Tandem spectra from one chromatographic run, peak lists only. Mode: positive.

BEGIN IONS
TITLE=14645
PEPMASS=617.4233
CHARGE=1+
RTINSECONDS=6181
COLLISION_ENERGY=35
599.491 100
598.699 50
581.508 22
525.445 21
221.015 15
431.445 10
558.921 9
537.588 8
287.175 8
349.338 6
559.755 5
314.277 5
572.103 5
373.224 5
391.660 4
325.324 4
589.661 4
315.258 4
END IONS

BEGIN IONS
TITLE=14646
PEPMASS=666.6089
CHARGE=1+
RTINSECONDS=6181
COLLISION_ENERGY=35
648.582 100
599.330 74
647.799 58
617.597 42
649.453 32
585.639 23
631.388 21
603.143 18
355.259 15
403.896 15
620.344 13
537.711 12
641.290 12
543.314 12
593.265 11
225.226 11
448.480 10
431.170 9
END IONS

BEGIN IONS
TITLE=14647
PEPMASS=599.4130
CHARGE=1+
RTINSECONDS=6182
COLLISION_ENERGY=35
583.463 100
582.492 99
221.162 69
420.348 39
432.526 28
393.403 24
313.355 24
542.585 20
544.375 19
389.471 18
275.204 17
301.198 17
545.509 16
251.213 15
396.403 14
223.218 14
366.187 14
209.107 13
END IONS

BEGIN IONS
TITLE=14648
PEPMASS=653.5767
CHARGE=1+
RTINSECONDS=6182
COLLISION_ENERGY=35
383.459 100
635.721 67
401.330 33
201.012 23
271.278 20
389.116 18
341.283 16
406.937 15
333.397 14
229.176 13
521.265 11
350.998 11
608.439 11
219.082 10
327.199 10
373.222 8
563.471 8
273.254 8
END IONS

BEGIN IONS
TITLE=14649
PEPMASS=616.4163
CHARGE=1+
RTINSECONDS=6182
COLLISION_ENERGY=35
598.532 100
597.536 71
524.469 35
523.349 31
221.117 30
558.424 19
287.273 17
207.199 11
387.330 10
274.258 9
557.508 9
418.933 8
505.241 8
377.382 8
583.481 8
352.241 8
325.280 8
453.475 8
END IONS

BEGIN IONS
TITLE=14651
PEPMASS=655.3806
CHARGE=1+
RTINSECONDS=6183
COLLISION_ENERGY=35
597.447 100
563.409 37
549.461 28
636.805 11
637.624 10
383.317 8
384.340 7
623.437 6
491.398 5
605.398 5
646.313 3
389.389 3
402.244 3
401.339 3
321.145 2
247.799 2
505.518 2
591.195 2
END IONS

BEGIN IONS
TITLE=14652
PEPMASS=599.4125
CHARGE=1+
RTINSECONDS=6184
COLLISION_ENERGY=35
583.561 100
582.421 74
221.184 39
392.313 27
432.415 25
420.451 24
300.297 20
209.045 20
543.372 18
508.428 18
222.148 18
223.203 18
419.466 18
544.509 17
181.114 14
393.381 14
421.352 12
418.290 12
END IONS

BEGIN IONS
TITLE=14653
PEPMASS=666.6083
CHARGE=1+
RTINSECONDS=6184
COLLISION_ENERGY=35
648.529 100
617.334 35
630.636 16
564.633 11
630.032 11
429.393 11
639.382 11
503.388 11
447.510 10
589.310 10
604.685 9
623.593 9
396.328 8
635.200 8
647.110 8
481.419 8
620.809 8
578.532 8
END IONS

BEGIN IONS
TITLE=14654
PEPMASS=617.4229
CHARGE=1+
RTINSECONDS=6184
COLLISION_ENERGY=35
600.519 100
599.513 82
289.037 13
526.457 12
564.504 12
559.552 10
221.143 10
391.405 9
352.286 7
400.901 7
489.692 6
523.605 6
582.316 6
525.488 6
560.387 5
235.260 5
581.383 5
223.132 5
END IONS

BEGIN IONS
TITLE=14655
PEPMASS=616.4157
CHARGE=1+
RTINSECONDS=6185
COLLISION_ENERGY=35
597.509 100
598.546 92
523.428 81
524.481 58
221.162 29
287.312 21
407.469 17
417.297 15
558.424 14
514.456 13
389.200 11
509.299 10
299.318 10
207.133 10
390.286 10
601.488 9
209.215 8
430.418 8
END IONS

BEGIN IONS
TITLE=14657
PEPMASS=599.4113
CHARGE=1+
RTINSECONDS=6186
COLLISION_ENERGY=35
581.442 100
221.194 84
419.483 50
391.387 42
507.470 34
431.407 33
543.407 28
387.407 23
299.327 20
413.388 19
209.213 16
223.156 16
365.333 14
563.489 14
377.355 13
251.232 13
207.084 13
313.235 13
END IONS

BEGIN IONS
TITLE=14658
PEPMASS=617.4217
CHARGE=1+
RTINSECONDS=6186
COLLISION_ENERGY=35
600.603 100
599.471 76
560.664 35
559.535 22
432.350 17
327.272 13
221.035 10
431.376 8
526.579 8
388.341 7
412.885 7
391.397 7
527.497 6
582.518 6
208.181 6
428.402 6
525.626 6
392.326 5
END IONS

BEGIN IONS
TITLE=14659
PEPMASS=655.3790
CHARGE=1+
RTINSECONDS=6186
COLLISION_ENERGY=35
597.367 100
563.439 41
549.443 34
637.395 8
505.323 5
384.336 4
636.509 4
491.354 3
605.473 2
457.402 2
623.436 2
383.425 2
351.402 1
389.346 1
385.172 1
619.302 1
215.131 1
319.347 1
END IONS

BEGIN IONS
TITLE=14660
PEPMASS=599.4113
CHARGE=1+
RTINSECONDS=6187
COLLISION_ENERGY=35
583.578 100
565.655 26
545.521 22
391.469 21
393.475 21
420.431 21
582.711 21
221.214 18
432.461 17
250.143 16
365.304 16
544.399 14
421.480 14
348.088 14
203.082 13
223.036 12
328.272 11
543.780 11
END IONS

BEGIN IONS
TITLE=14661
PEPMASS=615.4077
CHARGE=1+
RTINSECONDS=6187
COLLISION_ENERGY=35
597.440 100
523.448 81
221.104 17
579.550 11
407.378 11
557.480 10
509.477 10
389.321 10
505.409 9
429.420 8
377.444 6
237.183 5
311.178 5
411.418 5
208.972 5
435.461 5
387.437 5
287.268 5
END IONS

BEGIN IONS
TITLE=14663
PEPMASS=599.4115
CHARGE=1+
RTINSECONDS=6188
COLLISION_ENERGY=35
581.455 100
221.121 98
419.364 48
391.380 46
431.418 41
507.430 31
387.388 31
543.446 26
299.279 26
365.289 21
223.163 18
413.326 18
209.213 17
181.085 14
207.180 14
287.186 13
375.295 13
377.302 12
END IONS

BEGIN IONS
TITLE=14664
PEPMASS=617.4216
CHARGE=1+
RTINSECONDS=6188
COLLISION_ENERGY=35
600.557 100
599.523 81
559.477 38
560.542 21
582.381 15
431.435 14
581.453 12
299.069 9
391.370 6
269.101 5
301.304 5
379.435 4
285.759 4
392.437 4
378.386 4
330.343 4
355.201 4
325.138 4
END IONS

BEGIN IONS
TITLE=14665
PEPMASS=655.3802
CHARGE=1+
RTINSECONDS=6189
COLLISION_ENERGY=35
597.353 100
563.419 46
549.449 28
637.503 4
491.363 3
505.377 3
457.304 3
383.399 2
384.344 1
636.585 1
623.143 1
END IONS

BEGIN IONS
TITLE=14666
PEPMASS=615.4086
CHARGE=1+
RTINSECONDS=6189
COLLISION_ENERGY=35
597.433 100
523.399 75
221.172 16
579.484 15
557.507 11
389.350 8
509.542 6
387.386 6
407.236 6
429.406 5
465.466 5
411.344 5
287.303 5
541.372 5
447.425 4
247.213 4
505.510 4
363.182 4
END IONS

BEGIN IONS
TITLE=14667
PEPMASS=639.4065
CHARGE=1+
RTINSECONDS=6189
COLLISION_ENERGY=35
581.461 100
547.406 18
533.496 11
489.471 6
475.510 5
441.359 4
621.532 3
383.369 2
END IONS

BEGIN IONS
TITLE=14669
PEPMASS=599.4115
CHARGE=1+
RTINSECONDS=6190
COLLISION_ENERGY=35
221.136 100
581.526 98
419.418 47
391.362 45
431.338 37
507.484 31
543.413 28
387.303 28
299.351 22
223.201 21
365.408 19
413.341 16
247.191 15
209.133 15
181.180 14
563.554 14
287.206 14
377.337 13
END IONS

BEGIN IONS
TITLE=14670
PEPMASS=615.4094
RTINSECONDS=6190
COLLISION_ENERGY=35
597.525 100
523.418 49
557.500 28
221.211 15
579.511 10
287.244 10
541.398 9
407.263 9
389.315 9
429.221 7
509.533 6
377.419 6
327.289 6
505.554 4
559.476 4
335.348 4
371.286 4
435.456 3
END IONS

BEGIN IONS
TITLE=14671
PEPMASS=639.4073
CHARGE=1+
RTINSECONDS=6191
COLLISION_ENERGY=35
581.457 100
547.417 16
533.505 9
489.416 5
475.476 5
441.410 3
621.459 2
383.374 2
END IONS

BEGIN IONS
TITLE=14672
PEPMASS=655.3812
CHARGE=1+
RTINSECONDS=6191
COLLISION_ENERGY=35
597.387 100
563.385 48
549.400 33
598.405 32
564.429 12
550.464 7
505.393 4
491.335 3
457.388 3
637.358 3
351.295 1
END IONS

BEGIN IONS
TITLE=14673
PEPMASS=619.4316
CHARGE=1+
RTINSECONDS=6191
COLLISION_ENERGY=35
601.499 100
600.367 85
560.271 40
561.404 27
436.531 17
432.359 14
526.630 11
221.116 10
287.049 10
582.322 10
300.287 9
527.477 9
447.460 9
559.342 7
391.198 7
256.203 7
503.496 6
599.305 6
END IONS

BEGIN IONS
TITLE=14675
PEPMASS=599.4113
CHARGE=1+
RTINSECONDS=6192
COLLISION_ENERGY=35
581.453 100
221.112 72
419.333 57
391.350 44
543.428 37
431.390 31
299.233 21
387.331 20
507.337 18
582.466 18
413.350 14
251.139 14
209.150 14
365.280 14
223.229 13
247.131 13
375.353 12
377.362 12
END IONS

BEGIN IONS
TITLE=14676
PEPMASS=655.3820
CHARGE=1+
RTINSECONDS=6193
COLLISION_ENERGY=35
597.417 100
563.360 49
549.409 37
598.474 28
564.491 11
550.418 7
505.354 3
491.391 3
457.357 3
637.613 2
492.431 1
END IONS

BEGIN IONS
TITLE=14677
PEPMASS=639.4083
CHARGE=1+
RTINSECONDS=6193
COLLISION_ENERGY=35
581.537 100
547.465 14
533.468 8
475.339 4
489.423 3
441.419 2
621.536 2
383.393 1
END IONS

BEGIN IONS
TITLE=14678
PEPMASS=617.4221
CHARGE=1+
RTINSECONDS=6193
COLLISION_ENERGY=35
601.512 100
600.799 67
560.469 26
583.677 16
527.512 15
300.320 14
288.354 10
223.213 7
313.260 7
526.334 7
249.167 7
222.169 7
599.413 6
212.176 5
432.301 5
301.338 5
454.412 5
380.095 5
END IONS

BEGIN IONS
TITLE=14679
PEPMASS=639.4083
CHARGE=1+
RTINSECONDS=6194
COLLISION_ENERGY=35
581.455 100
547.467 16
582.573 14
533.426 10
489.415 4
475.448 4
441.447 3
621.553 3
383.295 2
END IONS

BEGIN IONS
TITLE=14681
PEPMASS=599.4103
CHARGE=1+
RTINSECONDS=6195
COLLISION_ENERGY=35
581.492 100
221.176 61
419.449 58
391.291 44
431.364 41
543.434 32
582.482 32
299.306 21
247.157 20
387.343 19
541.410 16
365.335 15
223.221 15
275.218 14
251.202 14
181.031 14
507.545 13
209.196 12
END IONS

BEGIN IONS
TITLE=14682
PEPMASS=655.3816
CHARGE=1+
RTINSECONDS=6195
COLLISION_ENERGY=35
597.383 100
563.370 51
549.374 37
598.356 29
564.421 12
550.415 8
457.411 4
491.420 4
505.363 3
637.353 2
END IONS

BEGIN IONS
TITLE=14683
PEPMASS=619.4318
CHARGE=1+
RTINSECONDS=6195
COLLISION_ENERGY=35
600.444 100
601.429 58
560.474 13
582.361 11
432.403 10
526.516 10
544.585 9
221.195 9
561.509 8
290.216 5
288.346 5
448.371 5
300.275 4
203.219 4
433.500 4
419.327 4
213.273 4
392.378 4
END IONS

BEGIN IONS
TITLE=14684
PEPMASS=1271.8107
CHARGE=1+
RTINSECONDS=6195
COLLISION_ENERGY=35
920.785 100
967.238 60
1107.745 38
END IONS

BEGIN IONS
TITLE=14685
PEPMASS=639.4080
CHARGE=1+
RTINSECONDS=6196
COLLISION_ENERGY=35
581.452 100
582.554 41
547.456 15
533.428 9
548.499 4
475.420 4
441.458 4
534.478 4
489.409 3
621.495 2
383.393 2
490.458 2
622.634 2
442.404 1
476.397 1
END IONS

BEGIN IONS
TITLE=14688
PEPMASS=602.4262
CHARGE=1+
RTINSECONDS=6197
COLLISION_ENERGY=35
584.527 100
546.396 25
223.077 21
392.391 14
222.087 12
221.127 12
394.315 12
393.422 12
208.136 11
566.604 9
433.297 9
251.272 9
301.347 8
431.530 8
544.452 8
526.625 7
415.386 7
510.368 7
END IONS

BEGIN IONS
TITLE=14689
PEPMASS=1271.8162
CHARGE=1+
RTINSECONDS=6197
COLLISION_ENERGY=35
1194.703 100
1018.605 83
1254.138 78
785.659 73
654.231 67
1237.500 61
1213.722 56
1112.834 45
END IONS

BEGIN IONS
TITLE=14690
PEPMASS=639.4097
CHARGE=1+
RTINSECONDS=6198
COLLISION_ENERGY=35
581.454 100
582.465 58
547.479 16
548.538 10
533.456 10
475.491 6
534.558 5
489.370 4
621.425 3
441.333 3
622.572 2
442.322 2
490.507 2
476.443 1
END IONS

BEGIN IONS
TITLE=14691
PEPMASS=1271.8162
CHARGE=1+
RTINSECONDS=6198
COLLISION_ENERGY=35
1253.730 100
1108.856 88
733.886 81
1223.381 67
END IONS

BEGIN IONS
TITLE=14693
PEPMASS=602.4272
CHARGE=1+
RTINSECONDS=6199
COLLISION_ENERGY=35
584.590 100
223.044 32
510.468 31
222.213 27
546.534 23
421.428 19
394.270 17
391.730 17
566.635 14
583.986 14
221.209 13
544.551 12
362.332 12
299.207 12
422.475 11
393.468 11
224.163 10
225.177 10
END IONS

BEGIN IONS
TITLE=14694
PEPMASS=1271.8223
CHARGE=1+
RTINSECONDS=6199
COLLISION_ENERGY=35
1211.911 100
930.887 65
991.114 65
947.939 52
1213.937 35
END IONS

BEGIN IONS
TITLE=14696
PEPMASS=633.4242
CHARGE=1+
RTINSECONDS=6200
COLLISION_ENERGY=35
615.568 100
221.036 19
614.950 14
597.523 13
575.733 11
391.475 8
299.211 7
541.496 7
367.276 5
295.176 5
523.800 5
313.352 5
327.076 4
454.451 4
417.421 4
377.366 4
261.939 4
259.282 4
END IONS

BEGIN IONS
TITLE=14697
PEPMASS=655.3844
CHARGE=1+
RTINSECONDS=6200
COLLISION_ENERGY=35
599.480 100
565.482 38
598.509 36
551.440 25
550.397 15
564.457 13
639.537 9
625.618 3
492.398 2
506.527 2
597.342 2
265.254 2
493.532 2
525.112 2
538.630 2
638.430 1
257.204 1
459.403 1
END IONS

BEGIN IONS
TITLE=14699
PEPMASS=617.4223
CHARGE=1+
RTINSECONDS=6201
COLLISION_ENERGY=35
599.532 100
525.530 25
431.491 17
598.769 16
559.491 16
221.104 12
391.398 11
581.630 11
524.536 10
299.251 6
223.182 6
222.189 4
543.169 4
511.388 3
413.494 3
301.321 3
286.295 3
419.486 3
END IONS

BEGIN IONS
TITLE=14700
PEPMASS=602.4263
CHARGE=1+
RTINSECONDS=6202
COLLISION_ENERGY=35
584.524 100
221.072 22
546.497 20
392.353 14
566.566 12
420.491 12
222.224 11
421.417 11
394.420 11
379.661 11
422.336 10
510.448 10
544.395 10
223.161 9
509.487 8
378.438 8
522.375 7
389.270 7
END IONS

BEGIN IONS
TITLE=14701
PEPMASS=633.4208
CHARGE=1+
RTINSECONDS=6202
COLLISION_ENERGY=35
615.330 100
597.408 18
221.124 13
409.364 10
207.103 8
541.453 7
389.213 7
349.402 6
377.423 5
612.088 5
401.410 4
447.384 4
417.354 4
405.424 4
615.983 4
439.320 4
195.152 3
248.032 3
END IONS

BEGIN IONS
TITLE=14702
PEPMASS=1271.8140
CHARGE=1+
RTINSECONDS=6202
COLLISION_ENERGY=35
1225.971 100
783.783 69
900.620 63
988.365 53
443.508 53
1253.853 53
931.865 48
846.955 42
END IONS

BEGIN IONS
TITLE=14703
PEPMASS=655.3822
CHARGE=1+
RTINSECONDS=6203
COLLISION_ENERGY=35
598.452 100
599.456 99
565.455 49
564.451 49
551.439 38
597.692 34
550.366 30
639.561 10
563.776 9
506.372 7
549.317 6
491.379 4
445.506 3
386.728 2
581.296 2
637.830 2
204.801 2
431.338 1
END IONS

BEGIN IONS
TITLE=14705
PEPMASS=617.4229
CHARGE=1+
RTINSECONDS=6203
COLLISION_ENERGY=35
599.592 100
525.490 29
598.965 21
559.572 20
221.212 18
581.449 17
431.399 16
391.106 12
524.406 7
299.168 7
419.440 6
273.297 6
223.147 5
537.533 5
413.371 5
325.347 5
543.497 5
225.184 5
END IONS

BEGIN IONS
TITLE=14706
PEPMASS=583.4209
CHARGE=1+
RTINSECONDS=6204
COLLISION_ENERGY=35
565.485 100
564.708 19
221.131 16
375.414 14
491.510 13
547.530 12
403.418 9
509.491 8
277.305 7
357.357 7
527.450 5
385.191 5
223.139 5
203.176 5
247.044 4
297.357 4
301.316 4
365.286 4
END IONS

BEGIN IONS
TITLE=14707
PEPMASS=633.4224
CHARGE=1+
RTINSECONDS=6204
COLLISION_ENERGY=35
615.591 100
616.473 20
597.463 17
299.335 14
587.581 12
425.396 10
289.208 9
313.229 9
541.458 8
477.417 7
194.999 6
237.126 6
293.306 6
523.493 6
221.197 6
249.141 5
300.899 5
390.189 4
END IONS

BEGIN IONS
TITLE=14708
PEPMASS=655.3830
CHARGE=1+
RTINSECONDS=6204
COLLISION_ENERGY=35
599.516 100
565.408 61
598.578 58
551.437 42
564.401 33
639.526 15
550.486 15
597.830 10
638.846 8
493.515 5
459.431 5
492.499 5
329.190 3
385.229 2
532.702 2
404.254 2
612.789 2
590.378 2
END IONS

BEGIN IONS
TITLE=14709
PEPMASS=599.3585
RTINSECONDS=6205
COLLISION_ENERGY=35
507.434 100
581.476 71
221.167 49
391.391 25
419.429 19
431.452 14
543.462 12
299.242 12
223.240 12
387.411 12
563.554 11
365.335 10
209.160 9
413.461 9
207.132 9
441.412 8
247.234 7
287.249 6
END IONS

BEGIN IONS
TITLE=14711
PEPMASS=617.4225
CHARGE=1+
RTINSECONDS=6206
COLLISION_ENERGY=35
599.562 100
559.562 21
525.451 15
391.389 14
581.622 8
287.344 8
543.441 8
431.330 8
221.117 4
225.219 4
271.233 4
523.984 4
315.112 3
289.276 3
409.115 3
275.144 3
299.280 3
288.323 3
END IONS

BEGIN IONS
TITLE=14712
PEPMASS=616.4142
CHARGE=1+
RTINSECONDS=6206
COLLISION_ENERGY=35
524.419 100
598.451 86
523.393 51
597.417 25
221.107 24
286.317 20
287.297 12
580.634 10
389.364 9
506.503 8
510.407 8
558.391 8
408.295 7
285.192 7
222.186 6
377.359 6
378.334 6
237.105 6
END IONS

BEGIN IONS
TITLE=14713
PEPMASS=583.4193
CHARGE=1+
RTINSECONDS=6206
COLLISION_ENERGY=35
565.396 100
491.450 26
221.202 16
547.524 13
375.326 13
403.382 10
509.513 6
490.713 5
301.371 5
283.188 5
527.502 4
349.378 4
361.148 4
275.230 3
235.219 3
203.147 3
287.266 3
277.298 3
END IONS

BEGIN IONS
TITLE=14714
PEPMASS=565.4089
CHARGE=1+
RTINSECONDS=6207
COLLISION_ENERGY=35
547.381 100
473.435 100
221.109 38
357.410 36
509.448 26
385.457 19
247.117 16
271.219 16
407.438 15
275.283 15
209.212 14
185.123 14
459.372 14
329.328 12
287.199 12
265.203 12
485.428 12
311.231 11
END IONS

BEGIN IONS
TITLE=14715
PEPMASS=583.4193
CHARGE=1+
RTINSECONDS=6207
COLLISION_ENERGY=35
565.466 100
566.549 42
491.557 18
221.166 12
375.349 11
547.514 11
403.357 10
509.412 10
527.474 8
301.312 6
357.291 5
207.206 5
209.202 5
385.406 4
196.970 4
237.172 4
377.357 4
286.333 4
END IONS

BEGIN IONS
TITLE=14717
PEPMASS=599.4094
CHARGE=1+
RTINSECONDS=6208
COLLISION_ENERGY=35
583.484 100
509.531 67
508.586 34
565.510 18
221.161 12
222.183 11
443.432 7
392.443 7
353.375 6
421.419 6
366.317 5
419.379 5
378.319 5
287.241 5
209.153 5
299.297 5
207.181 5
223.113 5
END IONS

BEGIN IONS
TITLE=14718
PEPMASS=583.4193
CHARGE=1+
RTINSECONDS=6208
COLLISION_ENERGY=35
565.550 100
491.441 36
221.188 18
375.389 15
547.519 12
509.498 7
564.437 7
357.324 7
283.267 7
247.198 7
490.393 6
277.183 6
207.145 6
275.289 6
301.214 6
299.316 5
527.496 5
365.297 5
END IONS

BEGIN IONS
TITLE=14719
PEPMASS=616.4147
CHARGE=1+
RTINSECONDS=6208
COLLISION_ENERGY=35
523.396 100
524.395 91
598.495 65
597.481 63
221.124 31
286.251 29
287.299 18
377.360 13
389.417 11
378.429 11
580.596 10
579.447 9
285.256 7
312.363 7
407.376 7
271.233 7
311.347 7
505.514 7
END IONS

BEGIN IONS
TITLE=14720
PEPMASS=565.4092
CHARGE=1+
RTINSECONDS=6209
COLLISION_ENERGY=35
473.387 100
547.550 74
221.139 37
509.451 26
357.321 26
385.348 19
485.475 14
247.106 13
209.258 13
407.448 13
311.267 12
331.286 12
207.089 12
237.148 12
459.533 11
263.301 11
261.257 10
329.356 10
END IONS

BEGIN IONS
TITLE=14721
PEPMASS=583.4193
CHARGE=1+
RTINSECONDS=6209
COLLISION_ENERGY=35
565.451 100
566.493 44
491.363 25
221.143 21
375.385 13
509.448 11
403.452 9
547.494 9
357.310 8
492.366 8
207.163 7
371.235 6
503.399 6
425.259 6
283.244 6
287.216 6
527.495 6
404.373 5
END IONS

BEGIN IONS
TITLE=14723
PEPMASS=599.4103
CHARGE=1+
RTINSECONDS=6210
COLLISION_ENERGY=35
583.574 100
509.394 85
582.470 76
508.425 51
221.168 18
565.473 15
222.180 15
392.427 13
507.544 13
564.414 12
378.292 10
443.372 8
420.432 8
391.371 8
223.266 8
379.260 7
544.564 7
442.469 7
END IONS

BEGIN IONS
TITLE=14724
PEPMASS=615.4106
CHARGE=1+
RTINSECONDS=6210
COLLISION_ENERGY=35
523.389 100
524.379 88
598.532 58
597.498 44
286.238 34
221.138 28
287.283 17
377.321 12
378.372 11
233.137 9
285.087 8
389.398 8
313.266 7
222.200 7
390.345 6
580.542 6
506.518 6
408.465 6
END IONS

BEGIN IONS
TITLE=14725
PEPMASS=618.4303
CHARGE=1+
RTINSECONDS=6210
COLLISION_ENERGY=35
600.532 100
599.450 96
287.233 40
525.559 32
286.273 29
526.518 28
560.433 27
581.788 26
524.746 21
221.135 20
559.385 18
222.101 13
313.158 12
365.223 11
379.410 11
314.333 10
538.479 10
431.307 10
END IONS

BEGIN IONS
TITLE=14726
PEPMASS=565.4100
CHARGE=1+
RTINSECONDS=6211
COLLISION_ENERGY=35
473.405 100
547.634 75
221.217 41
509.407 39
357.302 35
385.471 27
407.372 20
546.960 17
371.425 14
261.258 13
265.235 12
459.458 12
235.242 12
199.146 12
247.243 11
329.382 11
311.361 11
209.200 11
END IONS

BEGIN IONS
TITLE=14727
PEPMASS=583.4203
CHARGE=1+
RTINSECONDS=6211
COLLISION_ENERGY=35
565.476 100
566.493 44
491.400 28
375.322 17
221.191 14
547.503 11
492.432 10
403.399 10
527.478 8
207.117 8
509.430 7
301.359 6
287.308 5
357.319 5
235.168 5
249.123 5
209.239 5
233.215 5
END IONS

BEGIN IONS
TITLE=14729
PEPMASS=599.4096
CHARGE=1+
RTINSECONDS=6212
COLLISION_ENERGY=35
507.447 100
581.461 41
221.143 19
441.434 8
563.520 7
391.448 6
377.356 6
281.270 5
299.314 5
364.352 5
209.179 5
415.438 5
493.402 4
233.238 4
207.177 4
489.425 4
203.216 4
365.421 3
END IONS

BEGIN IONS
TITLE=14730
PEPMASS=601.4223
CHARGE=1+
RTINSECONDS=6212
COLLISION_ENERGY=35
583.488 100
509.487 80
508.477 34
565.498 12
222.224 12
582.651 11
221.222 9
527.532 6
379.463 6
393.352 5
442.387 5
443.348 4
361.368 4
366.369 4
421.515 4
236.239 4
390.859 4
545.606 4
END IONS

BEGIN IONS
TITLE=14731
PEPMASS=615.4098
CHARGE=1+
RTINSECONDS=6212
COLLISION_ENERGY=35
523.405 100
597.547 49
286.202 22
221.083 21
377.349 10
579.505 10
389.355 7
407.365 7
505.398 7
287.296 6
441.412 6
233.227 6
207.103 5
312.337 5
297.272 5
225.239 5
557.560 5
285.250 4
END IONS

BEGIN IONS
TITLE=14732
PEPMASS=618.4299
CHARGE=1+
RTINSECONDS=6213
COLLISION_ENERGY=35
599.479 100
600.494 72
525.399 53
526.527 23
524.036 23
287.302 20
288.356 14
221.091 14
560.484 13
581.477 13
559.458 10
378.352 10
391.406 9
379.356 8
198.130 7
582.476 7
222.168 7
207.013 6
END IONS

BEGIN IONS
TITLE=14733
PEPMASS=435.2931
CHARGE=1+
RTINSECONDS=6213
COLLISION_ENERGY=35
417.288 100
377.463 61
375.420 43
352.315 33
399.062 24
249.041 24
359.199 23
253.257 23
259.812 19
351.304 15
341.409 13
257.145 13
314.354 13
277.199 13
201.205 13
192.993 12
309.311 12
167.150 10
END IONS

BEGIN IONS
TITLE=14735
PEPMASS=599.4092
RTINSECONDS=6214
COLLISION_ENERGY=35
507.386 100
581.467 41
221.169 18
563.389 8
441.431 7
391.342 7
377.284 6
364.304 6
281.335 5
493.460 5
299.286 5
489.489 4
209.220 4
415.325 4
207.204 4
359.384 4
233.224 4
237.238 3
END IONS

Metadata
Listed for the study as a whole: Petroselinum crispum, blank sample
Mass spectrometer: LTQ-FT (Thermo Fisher Scientific)
Sample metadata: treatment: cultivation shelf grown, 34S labeled; organism: Petroselinum crispum; cultivar: Paramount; tissue: shoot
Project: LC-MS analysis of parsley
